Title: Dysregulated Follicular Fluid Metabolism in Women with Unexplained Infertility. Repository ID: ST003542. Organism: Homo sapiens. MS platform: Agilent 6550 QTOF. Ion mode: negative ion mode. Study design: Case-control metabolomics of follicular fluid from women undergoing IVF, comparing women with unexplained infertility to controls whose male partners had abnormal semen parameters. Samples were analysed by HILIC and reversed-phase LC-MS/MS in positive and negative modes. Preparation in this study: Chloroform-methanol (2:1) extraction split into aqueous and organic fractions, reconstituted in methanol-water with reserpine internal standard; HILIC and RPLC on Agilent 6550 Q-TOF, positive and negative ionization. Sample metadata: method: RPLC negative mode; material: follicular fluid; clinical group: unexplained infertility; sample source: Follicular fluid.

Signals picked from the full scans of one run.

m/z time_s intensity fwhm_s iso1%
553.1386 409 1.0e3 31 -
479.1825 409 9.5e2 18 -
256.8167 409 7.1e2 21 -
241.1751 410 2.1e3 42 -
438.1342 410 2.0e3 60 -
244.9792 410 1.8e3 46 -
469.2968 410 1.2e3 21 -
149.0570 410 1.2e3 68 -
460.1968 410 1.2e3 33 -
309.2006 410 1.1e3 87 -
435.1349 410 1.1e3 39 -
197.1493 410 1.0e3 22 -
443.2131 410 9.9e2 19 -
135.8913 410 8.8e2 24 -
434.0008 410 8.4e2 25 -
429.1226 411 5.9e3 50 24
411.1783 411 3.7e3 75 -
233.1495 411 1.7e3 57 -
143.8618 411 1.4e3 203 -
335.2155 411 1.4e3 55 -
385.2295 411 1.1e3 24 -
267.8421 411 9.2e2 118 -
159.8564 411 8.7e2 43 -
485.0781 412 2.1e3 35 -
320.9852 412 1.9e3 47 -
164.9894 412 1.2e3 34 -
386.2053 412 9.2e2 11 -
183.8753 412 8.5e2 20 -
447.3016 412 7.6e2 10 -
563.2048 412 7.1e2 6 -
278.9844 413 3.2e3 188 -
529.2639 413 3.0e3 19 -
487.0789 413 2.0e3 39 -
561.1684 413 1.4e3 33 -
531.2807 413 1.2e3 22 -
461.9964 413 9.2e2 25 -
315.1874 413 7.5e2 27 -
465.0886 413 6.0e2 12 -
499.2766 417 4.6e3 28 33
409.1614 417 1.1e3 29 -
609.0070 417 9.7e2 32 -
207.0016 417 9.6e2 27 -
407.2343 417 9.0e2 15 -
378.0970 417 8.8e2 15 -
491.1844 417 8.4e2 15 -
560.1728 417 6.8e2 25 -
362.9924 420 3.2e3 34 -
350.9909 420 3.1e3 138 -
424.9965 420 2.4e3 11 -
464.2926 420 2.2e3 27 42
417.2085 420 1.3e3 42 -
279.1561 420 8.4e2 16 -
154.9253 420 7.6e2 19 -
164.9226 422 3.0e3 422 -
377.2485 422 2.9e3 29 -
479.0636 422 1.9e3 44 -
226.9896 422 1.7e3 146 -
210.9947 422 1.4e3 155 -
238.9893 422 1.4e3 75 -
567.2271 422 1.1e3 29 -
501.1685 422 1.0e3 45 -
336.1702 422 9.9e2 16 -
460.2822 425 2.4e3 25 -
223.1643 425 1.8e3 38 -
224.9915 425 1.8e3 65 -
379.2450 425 1.5e3 25 -
569.2391 425 1.4e3 27 -
263.0073 425 1.2e3 18 -
381.2580 425 1.1e3 17 -
187.8674 427 6.1e3 210 -
713.4618 427 2.4e3 12 -
134.0702 427 1.4e3 99 -
446.2784 427 1.4e3 22 -
166.9200 427 1.3e3 115 -
602.9992 427 1.2e3 39 -
208.9991 427 1.1e3 47 -
178.0598 427 7.7e2 22 -
358.9881 431 3.7e3 161 -
232.9817 431 2.3e3 107 -
312.9922 431 2.2e3 156 -
482.2057 431 1.5e3 28 -
198.9881 431 1.4e3 21 -
219.0224 431 1.1e3 34 -
312.2202 431 9.8e2 33 -
508.0294 431 9.1e2 24 -
378.0942 431 8.0e2 29 -
356.9875 435 4.1e3 174 -
322.9886 435 3.8e3 140 -
376.9878 435 3.2e3 80 -
288.9920 435 1.8e3 50 -
244.9965 435 1.5e3 66 -
168.9868 435 1.4e3 112 -
199.1654 435 1.3e3 27 -
472.2831 435 1.2e3 18 -
138.9166 435 1.1e3 380 -
196.9960 435 9.7e2 24 -
385.1966 437 6.0e3 53 29
313.2314 437 4.7e3 39 20
977.4325 437 4.4e3 31 58
474.2313 437 3.8e3 36 -
